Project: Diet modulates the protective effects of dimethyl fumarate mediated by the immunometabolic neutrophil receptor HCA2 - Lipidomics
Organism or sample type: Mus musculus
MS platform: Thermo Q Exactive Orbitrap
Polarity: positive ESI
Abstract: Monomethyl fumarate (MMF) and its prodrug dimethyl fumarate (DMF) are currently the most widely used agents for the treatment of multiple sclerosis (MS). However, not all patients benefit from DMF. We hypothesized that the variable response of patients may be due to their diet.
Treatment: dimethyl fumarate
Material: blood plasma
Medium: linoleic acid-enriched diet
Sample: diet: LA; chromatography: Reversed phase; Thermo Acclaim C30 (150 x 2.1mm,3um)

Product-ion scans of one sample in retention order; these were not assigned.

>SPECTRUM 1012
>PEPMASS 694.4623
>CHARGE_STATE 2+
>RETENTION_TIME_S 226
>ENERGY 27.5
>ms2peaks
111.0446  64
123.1164  68
133.0864  374
177.1134  138
184.0739  185
192.1767  59
243.1243  60
309.2798  999
1031.8921  61
1316.6896  61

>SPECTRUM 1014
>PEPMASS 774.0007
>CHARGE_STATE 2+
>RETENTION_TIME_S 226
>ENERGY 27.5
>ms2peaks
133.0865  354
177.1124  111
246.1366  33
309.2798  999
310.2815  68
432.3474  37
471.9930  44
481.1330  51
757.6655  47
1220.5232  52

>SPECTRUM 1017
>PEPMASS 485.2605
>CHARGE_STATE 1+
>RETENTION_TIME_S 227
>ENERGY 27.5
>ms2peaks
60.0849  146
84.0911  137
91.9522  999
146.9819  214
232.7905  156
270.9264  189
347.9053  167
361.8810  222
458.4561  155
485.2658  626

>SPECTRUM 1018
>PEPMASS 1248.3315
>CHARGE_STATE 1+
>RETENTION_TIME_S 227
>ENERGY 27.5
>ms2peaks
91.9533  999
104.1080  230
149.0315  193
231.8001  231
609.5837  240
616.1765  400
617.1793  512
631.1638  360
754.0131  254
962.4832  244

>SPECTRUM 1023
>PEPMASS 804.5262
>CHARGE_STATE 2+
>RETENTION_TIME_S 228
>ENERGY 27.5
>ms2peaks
111.0443  29
133.0865  271
177.1131  102
243.1245  31
265.2563  20
309.2797  999
310.2835  29
331.1783  26
783.0007  25
1175.4298  24

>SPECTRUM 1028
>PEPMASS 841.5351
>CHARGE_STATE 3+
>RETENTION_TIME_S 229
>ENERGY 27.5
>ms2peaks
177.1127  144
288.9160  115
309.2799  447
310.2815  153
311.2943  999
443.0763  114
825.4272  135
1040.5264  147
1169.5966  174
1895.6321  150

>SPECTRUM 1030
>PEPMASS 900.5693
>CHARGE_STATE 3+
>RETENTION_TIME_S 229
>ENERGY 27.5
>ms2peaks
309.2792  244
311.2952  999
312.2988  235
336.6088  156
420.1209  153
499.6464  160
521.2804  174
536.3097  172
546.3575  240
855.6454  226

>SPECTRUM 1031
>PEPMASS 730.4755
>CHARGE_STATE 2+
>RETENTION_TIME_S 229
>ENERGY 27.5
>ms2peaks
133.0866  555
137.0605  76
155.0708  73
177.1129  158
184.0739  435
309.2794  999
310.2832  254
311.2924  111
697.5377  77
1361.7955  82

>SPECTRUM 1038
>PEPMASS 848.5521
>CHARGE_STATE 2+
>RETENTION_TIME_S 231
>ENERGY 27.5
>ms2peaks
133.0864  340
177.1128  105
309.2797  999
310.2843  51
339.3276  65
412.6736  51
416.4536  55
580.8442  57
1208.8688  80
1495.7744  70

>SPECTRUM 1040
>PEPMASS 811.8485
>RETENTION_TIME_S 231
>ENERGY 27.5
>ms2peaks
89.0601  999
91.9501  588
133.0867  582
192.8555  157
311.2946  515
358.3841  174
360.1106  180
452.1292  170
716.1035  181
779.0354  230

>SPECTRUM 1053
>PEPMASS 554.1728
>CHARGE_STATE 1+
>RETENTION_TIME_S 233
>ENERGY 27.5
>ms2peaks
51.0735  297
91.9492  629
99.9652  302
104.1076  789
136.0710  310
184.0744  999
191.9796  338
417.6558  336
500.7502  328
547.8576  379

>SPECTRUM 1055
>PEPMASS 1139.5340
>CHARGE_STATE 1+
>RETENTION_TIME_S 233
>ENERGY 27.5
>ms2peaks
86.0968  96
91.9501  29
104.1077  24
146.9823  27
487.2833  28
546.3523  25
616.1791  999
657.2037  22

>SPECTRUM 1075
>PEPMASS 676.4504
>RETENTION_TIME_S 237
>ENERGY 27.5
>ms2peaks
86.0969  34
91.9493  34
91.9546  28
104.1081  21
184.0740  999
557.1666  98
616.0776  29
616.1788  779
616.2834  23

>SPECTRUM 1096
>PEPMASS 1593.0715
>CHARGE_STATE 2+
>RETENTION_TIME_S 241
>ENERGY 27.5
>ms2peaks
487.2813  566
538.3885  40
546.3552  999
1069.7217  130

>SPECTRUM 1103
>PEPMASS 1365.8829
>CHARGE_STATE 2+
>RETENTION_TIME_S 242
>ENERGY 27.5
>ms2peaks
487.2811  620
488.2858  90
538.3942  28
546.3552  999
547.3582  169
988.6057  29
1069.7238  105
1070.7310  29

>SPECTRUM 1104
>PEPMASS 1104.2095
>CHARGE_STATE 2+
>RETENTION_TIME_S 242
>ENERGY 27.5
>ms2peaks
384.6326  30
487.2814  966
488.2856  183
546.3553  999
546.4370  52
547.3572  296
935.3940  40
1003.3188  37
1069.7256  80
1411.7103  41

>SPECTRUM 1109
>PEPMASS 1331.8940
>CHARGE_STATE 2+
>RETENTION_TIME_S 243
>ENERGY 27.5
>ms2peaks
341.3062  23
487.2810  817
488.2844  133
538.3893  37
546.3549  999
547.3578  164
1069.7219  85
1070.7222  35

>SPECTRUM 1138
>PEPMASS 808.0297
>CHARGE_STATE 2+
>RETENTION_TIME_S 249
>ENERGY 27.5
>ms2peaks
133.0860  685
184.0727  697
309.2781  668
487.2801  999
496.9862  620
546.3476  716
723.7452  624
783.9763  757
1106.9586  755
1264.6708  752

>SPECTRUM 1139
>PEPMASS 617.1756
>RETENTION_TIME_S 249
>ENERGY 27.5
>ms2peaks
86.0967  189
91.9503  138
146.9823  726
184.0741  243
411.3463  92
412.3506  197
434.3343  183
558.1695  224
558.3230  72
617.1819  999

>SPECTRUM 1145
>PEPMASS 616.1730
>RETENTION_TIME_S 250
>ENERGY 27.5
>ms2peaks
86.0967  250
91.9527  41
146.9823  999
155.1440  61
183.1752  43
411.3477  280
433.3314  305
557.1694  156
557.3230  116
616.1797  507

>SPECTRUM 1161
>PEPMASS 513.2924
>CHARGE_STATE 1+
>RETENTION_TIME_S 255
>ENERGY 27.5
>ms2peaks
82.0191  193
85.0351  198
91.9517  999
375.2879  230
394.4741  232
513.2944  619

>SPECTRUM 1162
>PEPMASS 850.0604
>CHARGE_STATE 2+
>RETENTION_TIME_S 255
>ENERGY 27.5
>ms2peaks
133.0861  999
152.1881  316
165.6480  353
266.4541  354
267.2599  355
297.5984  453
309.2783  571
311.2949  675
882.0325  571
1400.8134  538

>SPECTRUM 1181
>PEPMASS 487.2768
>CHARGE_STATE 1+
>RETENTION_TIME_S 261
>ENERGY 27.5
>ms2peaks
60.0914  106
69.8892  111
91.9501  284
146.9822  543
341.3065  315
416.3010  137
487.2833  999

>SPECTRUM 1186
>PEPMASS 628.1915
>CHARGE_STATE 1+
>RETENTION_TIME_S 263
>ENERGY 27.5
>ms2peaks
91.9495  276
91.9544  137
104.1075  999
145.1147  127
184.0747  279
258.0397  114
341.8443  141
424.7923  142
501.2937  707
610.6795  127

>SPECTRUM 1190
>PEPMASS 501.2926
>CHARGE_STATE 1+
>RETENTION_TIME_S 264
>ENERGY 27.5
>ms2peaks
91.9515  525
95.0137  163
146.9823  246
160.0437  183
344.0037  220
355.3175  194
443.4828  218
501.2961  999

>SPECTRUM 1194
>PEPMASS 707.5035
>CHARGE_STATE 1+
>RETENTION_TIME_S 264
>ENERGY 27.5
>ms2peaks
89.0603  124
91.9502  495
214.8186  124
324.9082  109
336.6622  112
707.5110  999

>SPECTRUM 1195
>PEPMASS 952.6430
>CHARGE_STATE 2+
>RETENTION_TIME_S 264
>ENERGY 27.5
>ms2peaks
133.0858  383
309.2789  999
310.2852  239
342.8875  204
358.6818  208
412.7220  221
435.9181  215
469.2486  223
1332.4526  326
1469.0878  286

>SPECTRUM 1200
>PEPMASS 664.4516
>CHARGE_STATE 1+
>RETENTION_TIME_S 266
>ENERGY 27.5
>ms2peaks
91.9502  108
113.9416  47
123.1265  46
184.0739  999
496.2737  47

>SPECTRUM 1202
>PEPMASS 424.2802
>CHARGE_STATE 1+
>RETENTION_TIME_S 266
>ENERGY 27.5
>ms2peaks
58.0655  875
76.0887  293
76.8947  287
91.9511  999
107.0837  316
142.9490  395
325.8467  396

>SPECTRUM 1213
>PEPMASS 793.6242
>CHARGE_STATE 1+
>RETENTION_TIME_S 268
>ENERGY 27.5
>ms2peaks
81.0189  696
89.0602  642
91.9515  824
94.0268  526
133.0866  472
172.1951  402
221.1754  679
250.1786  999
424.2824  439
537.0754  350

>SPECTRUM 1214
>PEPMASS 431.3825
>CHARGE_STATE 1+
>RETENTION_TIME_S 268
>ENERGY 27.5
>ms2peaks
55.1175  452
91.9521  999
115.3266  518
145.7353  441
155.7674  477
158.7768  567
172.2572  470
207.5499  555
305.8661  497
342.4203  540

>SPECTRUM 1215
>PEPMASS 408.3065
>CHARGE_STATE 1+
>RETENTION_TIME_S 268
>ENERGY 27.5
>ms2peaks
71.9142  231
81.0189  999
91.9536  439
94.0266  294
104.0485  246
128.1229  266
234.1397  253
250.1789  436
390.2435  278

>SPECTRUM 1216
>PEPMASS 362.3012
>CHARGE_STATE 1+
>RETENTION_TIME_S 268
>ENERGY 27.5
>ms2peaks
59.8883  31
91.9518  41
105.0044  36
149.0746  36
362.3047  999

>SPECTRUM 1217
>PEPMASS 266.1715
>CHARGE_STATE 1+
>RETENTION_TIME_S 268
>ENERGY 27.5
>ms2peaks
76.9922  33
91.9534  39
136.0600  33
202.8492  30
220.1690  59
266.1734  999

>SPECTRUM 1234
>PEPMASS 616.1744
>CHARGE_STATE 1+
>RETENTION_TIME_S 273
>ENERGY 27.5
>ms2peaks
91.9532  254
110.9136  98
557.1704  264
616.1792  999

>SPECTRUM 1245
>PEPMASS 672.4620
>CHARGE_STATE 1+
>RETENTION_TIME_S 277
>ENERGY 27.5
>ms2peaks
62.0604  90
91.9519  124
219.1759  184
242.8637  53
247.1779  52
260.9172  47
303.6910  51
313.2747  400
636.5120  47
672.4690  999

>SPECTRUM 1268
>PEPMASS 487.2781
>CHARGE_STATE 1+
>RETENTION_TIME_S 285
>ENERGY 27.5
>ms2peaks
91.9524  525
108.9377  152
146.9830  504
162.1340  167
220.1799  175
297.8344  201
341.3072  300
485.7048  155
487.2830  999

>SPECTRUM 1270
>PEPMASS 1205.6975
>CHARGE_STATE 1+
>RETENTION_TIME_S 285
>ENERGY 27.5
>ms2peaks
91.9511  406
126.0554  325
138.0560  292
144.0659  313
168.0660  216
186.0766  999
204.0873  931
362.9266  121
366.1410  309
916.8669  149

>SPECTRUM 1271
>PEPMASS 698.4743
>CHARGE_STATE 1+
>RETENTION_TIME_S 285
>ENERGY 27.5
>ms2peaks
62.0605  128
75.0870  95
91.9528  150
219.1747  608
274.1971  87
339.2904  999
462.0964  97
462.2981  95
587.2542  89
607.3604  88

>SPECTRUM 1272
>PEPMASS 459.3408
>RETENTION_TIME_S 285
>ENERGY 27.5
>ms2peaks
51.0378  49
91.9502  95
91.9555  28
162.9014  24
269.0597  23
313.2765  39
405.2036  25
448.9501  26
459.3434  999

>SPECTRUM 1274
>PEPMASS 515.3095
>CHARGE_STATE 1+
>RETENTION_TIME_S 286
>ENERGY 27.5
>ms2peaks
91.9512  516
146.9822  743
369.3377  465
381.2336  178
515.3118  999

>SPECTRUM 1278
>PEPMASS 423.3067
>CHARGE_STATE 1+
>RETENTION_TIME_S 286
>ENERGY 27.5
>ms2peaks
64.9357  156
91.9499  379
299.9865  200
344.9826  204
423.3082  999

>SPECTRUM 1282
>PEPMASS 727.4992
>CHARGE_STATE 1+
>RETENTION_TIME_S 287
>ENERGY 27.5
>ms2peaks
89.0602  258
91.9506  411
144.1414  133
246.8349  179
422.6632  152
448.2839  368
466.2936  999
509.3324  238
584.4463  202

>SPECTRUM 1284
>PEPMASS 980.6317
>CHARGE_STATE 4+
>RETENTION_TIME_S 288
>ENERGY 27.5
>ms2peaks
309.2816  999
630.9662  229
1427.5394  288
1535.0062  250
3442.4734  324

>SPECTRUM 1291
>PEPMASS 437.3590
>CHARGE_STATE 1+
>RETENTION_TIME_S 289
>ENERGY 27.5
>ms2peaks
52.9480  29
53.0068  31
91.9493  82
202.8037  39
437.3621  999

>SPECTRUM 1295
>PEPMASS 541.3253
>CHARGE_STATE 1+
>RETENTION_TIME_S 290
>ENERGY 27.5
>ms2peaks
91.9519  999
146.9817  517
375.2644  307
398.0689  252
413.7321  262
517.5371  245
541.3278  934

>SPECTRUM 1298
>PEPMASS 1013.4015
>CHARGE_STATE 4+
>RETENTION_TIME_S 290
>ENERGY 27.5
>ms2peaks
297.3367  212
309.2796  999
310.2829  294
324.3045  236
340.0737  222
354.8768  214
655.3039  256
1595.3800  349

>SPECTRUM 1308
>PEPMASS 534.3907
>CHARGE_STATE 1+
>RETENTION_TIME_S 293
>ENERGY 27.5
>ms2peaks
86.0966  230
91.9503  309
91.9551  140
163.0164  172
188.2007  135
260.3233  161
290.9673  150
534.3937  999

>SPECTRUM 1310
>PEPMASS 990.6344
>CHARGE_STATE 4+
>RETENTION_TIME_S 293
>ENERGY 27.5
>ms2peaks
307.2648  227
309.2811  999
371.1489  175
508.5544  231
508.6317  193
729.4583  217
1348.5137  289
1485.8339  210
2832.3398  248
3357.9360  251

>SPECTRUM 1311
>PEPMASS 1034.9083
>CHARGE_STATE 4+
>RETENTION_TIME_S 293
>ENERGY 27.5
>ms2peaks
309.2802  999
481.1769  310
507.1808  286
508.6029  356
679.0975  279
1595.0256  412
2380.1333  403
2902.1167  383

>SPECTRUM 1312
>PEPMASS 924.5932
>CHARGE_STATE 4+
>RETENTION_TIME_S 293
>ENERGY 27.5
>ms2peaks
309.2789  999
310.2826  207
318.5392  167
323.3700  145
357.3708  155
419.3551  185
675.3317  228
761.4617  186
819.7641  204
2559.4368  252

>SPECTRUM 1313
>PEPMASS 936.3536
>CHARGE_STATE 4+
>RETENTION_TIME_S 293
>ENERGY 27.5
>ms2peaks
301.0182  110
307.2629  195
309.2789  999
310.2836  319
962.7551  166
1907.6797  182

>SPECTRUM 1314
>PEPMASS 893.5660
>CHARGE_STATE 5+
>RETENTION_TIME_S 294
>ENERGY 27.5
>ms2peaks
309.2799  999
310.2829  229
493.9684  98
524.6199  107
707.0435  94
886.8149  118
1155.1144  124
1502.4386  110
1596.7441  116
2110.6533  120

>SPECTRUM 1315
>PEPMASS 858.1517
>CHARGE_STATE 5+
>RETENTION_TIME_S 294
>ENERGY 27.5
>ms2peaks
309.2797  999
310.2819  212
561.9593  143
565.2195  145
617.8015  175
1013.4499  186
1585.8778  206
1594.6317  194
2535.6746  222
2613.0510  199

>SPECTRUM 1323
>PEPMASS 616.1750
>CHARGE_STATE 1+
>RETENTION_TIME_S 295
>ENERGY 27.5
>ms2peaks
91.9513  999
121.0745  184
179.2057  193
370.3774  180
508.4746  240
555.1972  199
557.1689  317
610.5006  217
616.1834  877

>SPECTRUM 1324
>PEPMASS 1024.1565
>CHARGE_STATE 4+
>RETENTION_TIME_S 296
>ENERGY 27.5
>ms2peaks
309.2799  999
310.2838  167
432.0816  144
508.4756  236
514.4714  151
674.7518  201
2344.4382  228
3682.3972  216

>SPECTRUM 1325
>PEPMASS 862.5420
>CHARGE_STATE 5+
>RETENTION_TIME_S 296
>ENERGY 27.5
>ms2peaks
309.2793  999
310.2815  223
990.9654  188
1076.9479  167
1429.2699  174
1592.4952  220
1605.6982  163
2299.7407  169
3033.8928  183
3685.4888  194

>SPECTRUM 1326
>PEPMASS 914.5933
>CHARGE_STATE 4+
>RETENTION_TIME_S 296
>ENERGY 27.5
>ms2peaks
307.2634  163
309.2787  999
310.2833  191
508.6153  120
661.3015  123
684.3347  130
1087.6638  133
1739.6357  118
1921.9750  130
2500.6389  137

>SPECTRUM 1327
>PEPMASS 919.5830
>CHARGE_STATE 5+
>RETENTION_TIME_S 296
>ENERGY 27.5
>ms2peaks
327.2021  860
333.8244  660
425.2097  757
552.4067  994
553.4026  798
646.6629  909
986.8997  899
992.8937  997
2032.1678  853
2468.0671  999

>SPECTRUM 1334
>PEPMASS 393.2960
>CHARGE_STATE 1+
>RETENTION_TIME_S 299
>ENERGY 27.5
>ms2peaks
72.0748  14
75.0434  14
91.9492  65
126.8816  18
152.9808  15
213.2145  19
281.1736  49
343.0730  17
393.2988  999

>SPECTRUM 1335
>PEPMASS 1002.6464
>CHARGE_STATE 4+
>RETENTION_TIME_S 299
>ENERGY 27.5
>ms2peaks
309.2798  999
310.2820  149
415.2575  130
1166.9039  112
1378.1843  151
1528.8434  132
2462.3787  136

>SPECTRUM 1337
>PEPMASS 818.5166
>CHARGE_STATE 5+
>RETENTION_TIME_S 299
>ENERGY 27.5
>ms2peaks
283.2643  178
309.2788  999
310.2839  154
378.2721  113
527.1078  141
655.3899  161
870.4216  154
1166.0243  150
2005.3152  161
3140.8542  178

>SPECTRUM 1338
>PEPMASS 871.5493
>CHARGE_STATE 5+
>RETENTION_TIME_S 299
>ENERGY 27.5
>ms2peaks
309.2798  999
310.2844  247
508.6035  149
704.4602  137
883.1690  133
1909.1938  138
2857.2583  154
2893.8262  133
2924.9617  142
3969.0454  158

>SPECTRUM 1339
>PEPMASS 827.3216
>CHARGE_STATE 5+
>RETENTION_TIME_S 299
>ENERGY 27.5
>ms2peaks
283.2634  209
293.8440  130
309.2803  999
310.2840  259
544.2987  144
566.4058  128
1089.8049  163
1116.1875  191
1394.3433  177
2397.6794  192

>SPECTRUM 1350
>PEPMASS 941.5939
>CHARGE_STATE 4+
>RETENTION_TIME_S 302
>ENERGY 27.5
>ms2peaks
283.2635  157
309.2783  999
310.2824  224
405.5764  119
539.4713  147
643.4492  138
676.0507  130
1284.4773  172
1915.4440  166
2184.4993  162

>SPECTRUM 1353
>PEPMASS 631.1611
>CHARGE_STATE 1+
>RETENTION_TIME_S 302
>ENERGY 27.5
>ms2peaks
91.9515  306
142.9391  291
164.9209  672
184.0740  254
262.8878  199
501.3487  151
603.1708  805
631.1702  999

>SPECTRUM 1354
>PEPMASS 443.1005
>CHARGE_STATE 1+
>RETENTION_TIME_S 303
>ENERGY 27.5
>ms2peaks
59.8925  25
60.0426  27
91.9475  56
91.9539  128
96.0973  26
163.9533  29
167.1914  33
293.9481  33
443.1037  999

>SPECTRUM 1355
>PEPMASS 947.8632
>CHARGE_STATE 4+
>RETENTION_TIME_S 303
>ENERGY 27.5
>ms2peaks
283.2665  150
309.2796  999
310.2844  185
508.5633  141
511.6461  114
659.5220  118
681.3903  118
1725.8784  146
2265.9158  164

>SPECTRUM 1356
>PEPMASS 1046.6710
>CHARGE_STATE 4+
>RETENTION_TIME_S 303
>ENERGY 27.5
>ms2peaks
309.2791  999
310.2836  203
310.4942  178
390.5653  201
401.5802  264
431.9115  191
515.5369  217
629.3480  223
855.5020  317
1918.2386  264

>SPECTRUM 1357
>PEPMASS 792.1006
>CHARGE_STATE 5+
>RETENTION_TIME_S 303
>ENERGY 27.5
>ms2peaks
283.2630  157
309.2797  999
310.2846  162
370.7598  155
508.6065  214
576.4965  155
637.1835  165
730.9628  190
1520.6578  180
2038.1733  232

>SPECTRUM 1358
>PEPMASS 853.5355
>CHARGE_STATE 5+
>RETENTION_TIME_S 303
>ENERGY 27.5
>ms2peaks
309.2801  999
310.2836  181
508.6409  147
639.6163  129
1317.9205  180
1483.9220  169
1972.6677  168
2730.3672  219
2753.2966  213

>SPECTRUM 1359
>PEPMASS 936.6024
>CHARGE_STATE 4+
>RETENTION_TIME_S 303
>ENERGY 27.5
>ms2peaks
307.2651  167
309.2792  999
310.2838  216
371.2268  126
508.6048  126
725.8966  132
875.7216  125
1783.0465  159
3099.3938  139
3112.2344  158

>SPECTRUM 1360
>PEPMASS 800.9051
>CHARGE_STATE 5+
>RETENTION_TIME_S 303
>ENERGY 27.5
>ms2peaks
283.2642  144
309.2800  999
310.2837  168
350.3106  140
511.4535  109
525.1231  134
1170.4592  141
2394.1909  167
3331.3408  209
3805.0601  190

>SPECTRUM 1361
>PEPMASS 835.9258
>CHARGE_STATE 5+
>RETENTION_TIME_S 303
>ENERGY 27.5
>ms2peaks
292.6041  123
309.2786  999
310.2840  178
358.2544  128
409.4930  151
557.6618  152
662.5500  149
959.3209  151
2277.7112  174
3333.5505  223

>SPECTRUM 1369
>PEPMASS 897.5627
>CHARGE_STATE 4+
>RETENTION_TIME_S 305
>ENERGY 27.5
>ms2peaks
283.2645  172
309.2795  999
310.2831  104
310.5524  94
684.7382  118
883.1276  148
1138.4016  132
1325.0831  130
1353.9092  126
2438.8481  162

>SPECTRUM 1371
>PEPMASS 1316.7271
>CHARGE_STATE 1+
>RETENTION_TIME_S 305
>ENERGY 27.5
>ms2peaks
91.9524  450
126.0554  225
138.0558  194
144.0658  183
186.0771  469
204.0870  999
264.2689  570
464.4479  258
508.4999  173
662.6854  161

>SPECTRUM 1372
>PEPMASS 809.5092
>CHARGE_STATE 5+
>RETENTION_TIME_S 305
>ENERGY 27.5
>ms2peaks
309.2790  999
310.2821  187
654.8756  164
892.1319  178
1809.6522  212
1935.7578  230
2917.1792  285
3104.7593  244

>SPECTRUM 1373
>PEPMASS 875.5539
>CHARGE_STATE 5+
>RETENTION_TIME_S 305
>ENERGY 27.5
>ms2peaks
309.2788  999
310.2855  223
475.6456  133
508.0145  130
548.1358  145
736.6932  149
974.4934  140
1073.5355  147
2464.0803  195
3873.7795  229

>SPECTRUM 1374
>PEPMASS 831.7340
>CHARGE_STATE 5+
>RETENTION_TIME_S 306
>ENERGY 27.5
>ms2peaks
309.2805  999
310.2811  149
332.6163  148
341.5952  157
719.9561  185
1052.3080  173
1678.1866  195
2242.0176  251
2561.0007  206
2975.8447  213

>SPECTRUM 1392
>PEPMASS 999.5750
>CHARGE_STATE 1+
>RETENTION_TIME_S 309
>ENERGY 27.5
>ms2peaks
89.0602  170
91.9532  141
133.0867  83
142.9397  182
164.9208  559
248.9091  67
262.8886  999
309.2799  140
505.0110  70
700.1102  74

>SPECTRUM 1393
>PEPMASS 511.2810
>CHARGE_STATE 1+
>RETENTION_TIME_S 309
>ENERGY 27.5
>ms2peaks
51.0453  72
91.9489  213
91.9544  165
142.9390  999

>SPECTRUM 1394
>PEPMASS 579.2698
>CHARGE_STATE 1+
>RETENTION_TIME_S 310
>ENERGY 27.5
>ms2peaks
59.9426  84
68.0312  86
70.0799  87
91.9507  321
104.1074  252
142.9393  289
164.9211  999
184.0745  312
302.0160  98
551.7218  98

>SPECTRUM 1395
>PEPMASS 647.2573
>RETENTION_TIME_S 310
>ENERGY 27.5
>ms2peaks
91.9507  105
142.9390  410
164.9210  999
184.0735  292
185.0773  95
232.9090  461
462.8201  40
519.0172  43

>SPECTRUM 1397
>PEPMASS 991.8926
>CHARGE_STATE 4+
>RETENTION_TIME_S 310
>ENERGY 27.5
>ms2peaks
307.2638  94
309.2798  999
310.2830  299
415.2550  78
478.9133  82
529.4108  83
705.7772  92
722.9440  93
1844.3970  101
3129.0491  120

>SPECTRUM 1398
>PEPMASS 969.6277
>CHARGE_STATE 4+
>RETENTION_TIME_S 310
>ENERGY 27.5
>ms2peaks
283.1752  86
307.2653  149
309.2795  999
310.2826  301
357.9653  70
455.3158  74
475.4193  82
1552.4614  117
1552.8778  108
1563.7599  91

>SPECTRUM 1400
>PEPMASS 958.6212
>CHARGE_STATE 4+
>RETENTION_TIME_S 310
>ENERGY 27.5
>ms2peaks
283.1747  56
283.2645  64
291.7400  58
307.2653  71
309.2794  999
310.2836  173
327.2030  67
495.8626  71
550.3657  69
588.8660  76

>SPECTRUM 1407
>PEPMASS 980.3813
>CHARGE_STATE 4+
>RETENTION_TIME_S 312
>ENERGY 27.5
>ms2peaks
307.2646  97
309.2795  999
310.2831  201
816.6484  75
1758.7186  101

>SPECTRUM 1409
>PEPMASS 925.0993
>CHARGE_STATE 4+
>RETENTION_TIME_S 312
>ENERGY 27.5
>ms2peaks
307.2659  126
309.2800  999
310.2842  155
370.2578  93
454.6933  82
521.6417  81
577.8362  102
1105.5282  94
1192.2781  113
1414.4583  93

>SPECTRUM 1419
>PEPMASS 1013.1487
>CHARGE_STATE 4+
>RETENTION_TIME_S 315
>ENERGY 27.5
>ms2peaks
309.2795  999
310.2834  161
321.4845  94
747.7401  121
1289.9784  130
3028.4463  189

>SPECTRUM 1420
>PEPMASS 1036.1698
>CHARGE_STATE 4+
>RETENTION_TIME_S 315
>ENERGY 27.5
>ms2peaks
309.2799  999
310.2845  135
368.3128  115
396.7198  116
508.5138  122
609.8686  115
1523.2634  133
1807.0316  133
2434.1021  175
2578.7852  143

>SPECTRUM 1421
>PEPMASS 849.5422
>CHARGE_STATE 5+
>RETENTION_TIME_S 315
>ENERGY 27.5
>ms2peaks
309.2793  999
310.2838  194
1520.2739  73
1593.3901  81
2056.0703  103
2268.2354  84
2438.1243  82
3888.8660  85
4074.9309  99

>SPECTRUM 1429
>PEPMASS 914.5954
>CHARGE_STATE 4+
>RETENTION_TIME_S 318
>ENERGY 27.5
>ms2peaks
283.1759  70
283.2639  100
309.2793  999
310.2834  208
564.7068  75
661.7100  80
1130.3511  80
1639.3673  99
1656.6971  102
1715.7885  87

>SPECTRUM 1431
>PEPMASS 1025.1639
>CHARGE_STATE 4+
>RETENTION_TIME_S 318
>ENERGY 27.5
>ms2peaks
309.2792  999
310.2844  114
508.5744  109
633.2837  79
735.5592  74
818.5654  75
1127.9816  91
1441.5028  93
1905.1333  85
3305.8979  95

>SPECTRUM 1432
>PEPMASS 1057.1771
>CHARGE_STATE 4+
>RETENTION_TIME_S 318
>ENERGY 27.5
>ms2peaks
309.2802  999
309.3110  154
310.2830  166
349.6680  168
377.3508  184
622.6185  173
699.5256  183
1289.9630  196
1725.6587  218
3460.4285  238

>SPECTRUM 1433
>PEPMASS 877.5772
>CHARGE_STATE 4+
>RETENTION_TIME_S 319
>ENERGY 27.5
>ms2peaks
252.1950  48
259.6025  51
283.1796  55
309.2791  999
310.2822  196
508.5712  75

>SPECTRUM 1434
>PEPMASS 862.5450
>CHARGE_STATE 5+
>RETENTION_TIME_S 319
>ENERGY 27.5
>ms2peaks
307.2598  79
309.2798  999
310.2834  170
313.3076  65
318.7932  77
780.6005  116
862.5391  93
3047.7068  122
3704.2039  136

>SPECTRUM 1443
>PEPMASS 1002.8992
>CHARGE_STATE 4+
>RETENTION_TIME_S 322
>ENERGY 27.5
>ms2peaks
283.7234  40
309.2796  999
310.2833  210
311.2872  53
327.2018  60
3475.3240  106

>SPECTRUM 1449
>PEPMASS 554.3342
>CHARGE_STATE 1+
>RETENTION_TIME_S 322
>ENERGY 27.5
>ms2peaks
91.9518  999
124.9382  261
142.9389  479
185.9914  667
508.4441  327
540.6080  231
554.3342  571

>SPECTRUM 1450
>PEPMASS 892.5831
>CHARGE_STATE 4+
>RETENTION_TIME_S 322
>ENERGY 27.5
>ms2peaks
309.2793  999
310.2836  197
324.4612  97
508.4754  212
513.7408  107
687.1433  104
688.5797  94
854.3636  127
2128.3623  134
2305.6885  160

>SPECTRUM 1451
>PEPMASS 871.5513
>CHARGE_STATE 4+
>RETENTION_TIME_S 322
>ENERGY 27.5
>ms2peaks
283.2651  160
309.2798  999
310.2850  230
491.6385  84
501.8963  98
616.0414  84
731.2778  92
860.7584  94
1503.2032  114
2858.4443  111

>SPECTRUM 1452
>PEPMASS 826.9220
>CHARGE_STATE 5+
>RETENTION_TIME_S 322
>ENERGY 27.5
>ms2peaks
283.2640  252
309.2797  999
310.2838  258
387.2264  100
487.9102  122
561.9070  121
641.6760  128
1738.1592  171
2722.0271  174
3698.7051  172

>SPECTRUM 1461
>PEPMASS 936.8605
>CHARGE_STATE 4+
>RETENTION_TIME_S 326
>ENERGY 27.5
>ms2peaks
309.2791  999
310.2833  249
327.2037  69
508.5701  94
677.3217  69
702.2975  75
852.7864  67
983.6793  69
1037.1543  70
2091.7393  74

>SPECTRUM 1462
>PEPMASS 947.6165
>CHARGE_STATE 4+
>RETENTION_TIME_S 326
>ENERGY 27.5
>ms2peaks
307.2630  67
309.2798  999
310.2840  202
361.1839  69
369.1546  67
586.6528  74
867.8886  85
1451.4940  78
3278.1843  95
3587.7090  105

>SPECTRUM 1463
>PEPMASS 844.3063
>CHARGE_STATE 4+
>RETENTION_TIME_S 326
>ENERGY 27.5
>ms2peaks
283.2645  94
307.2649  162
309.2801  999
310.2839  183
508.6307  100
573.0131  90
585.4489  83
617.0309  99
661.4805  122
667.6813  82

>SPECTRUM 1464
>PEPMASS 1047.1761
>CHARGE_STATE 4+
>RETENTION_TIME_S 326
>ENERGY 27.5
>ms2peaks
309.2799  999
310.2820  210
314.5474  83
344.0834  79
483.6114  95
509.0302  94
532.5999  94
618.5693  92
1434.3221  131
2516.1133  115

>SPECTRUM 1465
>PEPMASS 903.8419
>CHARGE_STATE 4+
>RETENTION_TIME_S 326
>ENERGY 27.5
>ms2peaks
283.2643  114
309.2795  999
310.2841  142
441.4328  86
459.2725  87
508.5151  87
1591.7278  111
2331.7961  134
2589.2473  124
2717.8652  117

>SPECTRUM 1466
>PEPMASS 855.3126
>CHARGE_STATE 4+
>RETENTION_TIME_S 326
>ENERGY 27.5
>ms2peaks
250.4927  49
254.2507  43
287.1486  59
307.2639  62
309.2796  999
310.2835  138
339.7465  46
607.7877  57
1594.1377  81

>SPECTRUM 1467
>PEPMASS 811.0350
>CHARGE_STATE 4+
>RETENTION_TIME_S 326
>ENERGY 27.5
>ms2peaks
227.3424  72
307.2640  103
309.2792  999
310.2833  210
332.3278  83
489.7030  82
1127.9402  111
1975.5721  137

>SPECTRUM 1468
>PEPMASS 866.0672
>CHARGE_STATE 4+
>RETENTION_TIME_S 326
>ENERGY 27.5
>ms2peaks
307.2651  91
309.1890  92
309.2795  999
310.2838  162
355.5286  91
483.6303  93
495.9276  102
618.7553  127
929.5710  103
932.1312  116

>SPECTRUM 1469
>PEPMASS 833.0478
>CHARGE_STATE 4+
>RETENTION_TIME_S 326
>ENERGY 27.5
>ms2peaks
239.9798  46
307.2659  56
309.2794  999
310.2837  220
523.3197  53
2424.2148  87

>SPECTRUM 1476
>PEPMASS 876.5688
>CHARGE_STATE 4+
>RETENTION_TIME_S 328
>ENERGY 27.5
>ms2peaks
283.2625  104
309.2798  999
310.2818  211
331.8790  120
706.8364  152
854.9641  126
999.0147  122
1302.0006  123
3016.7720  175
3299.0613  151

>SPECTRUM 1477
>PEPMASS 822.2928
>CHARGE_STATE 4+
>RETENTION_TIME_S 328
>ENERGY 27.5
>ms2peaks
307.2643  90
309.2795  999
310.2846  198
701.5002  75
702.6255  74
1395.6023  84
1439.8313  76
1584.7089  74
2252.3406  94
2566.0264  127

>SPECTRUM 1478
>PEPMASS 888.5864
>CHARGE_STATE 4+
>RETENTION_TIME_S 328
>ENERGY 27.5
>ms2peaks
252.0502  52
309.2793  999
310.2842  222
322.3559  60
332.7867  56
394.8904  74
715.9737  69
1324.4708  84
1681.8298  95
1917.3376  100

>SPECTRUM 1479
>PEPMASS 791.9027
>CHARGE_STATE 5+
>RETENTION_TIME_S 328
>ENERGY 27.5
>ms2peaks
309.2785  999
365.3928  197
443.9119  208
448.5127  186
508.5231  234
1914.5431  299
2530.1782  261
2613.1868  263
3158.7727  313
3529.1069  312

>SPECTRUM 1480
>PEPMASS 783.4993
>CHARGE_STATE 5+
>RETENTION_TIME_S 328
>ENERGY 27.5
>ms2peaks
283.2643  368
309.2798  999
523.2397  270
617.4216  293
2099.3894  364
2249.2019  387
2739.8660  403
2825.1714  399
2855.8386  398

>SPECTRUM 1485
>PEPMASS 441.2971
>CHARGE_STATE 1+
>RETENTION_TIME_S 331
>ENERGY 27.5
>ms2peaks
64.0610  134
85.1180  143
91.9482  376
91.9542  412
93.0377  145
240.7522  172
384.4372  193
441.2966  999

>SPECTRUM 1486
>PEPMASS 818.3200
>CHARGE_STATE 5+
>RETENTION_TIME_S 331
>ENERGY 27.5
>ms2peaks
309.2800  999
310.2821  118
356.1546  94
424.1993  88
557.1747  115
674.5909  106

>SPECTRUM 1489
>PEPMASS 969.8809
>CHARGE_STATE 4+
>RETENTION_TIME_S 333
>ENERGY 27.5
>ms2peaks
283.1761  60
309.2793  999
310.2834  229
327.2022  54
415.2546  47
683.8749  48
1441.9728  47
1861.4280  47
2709.3960  50
3278.8953  54
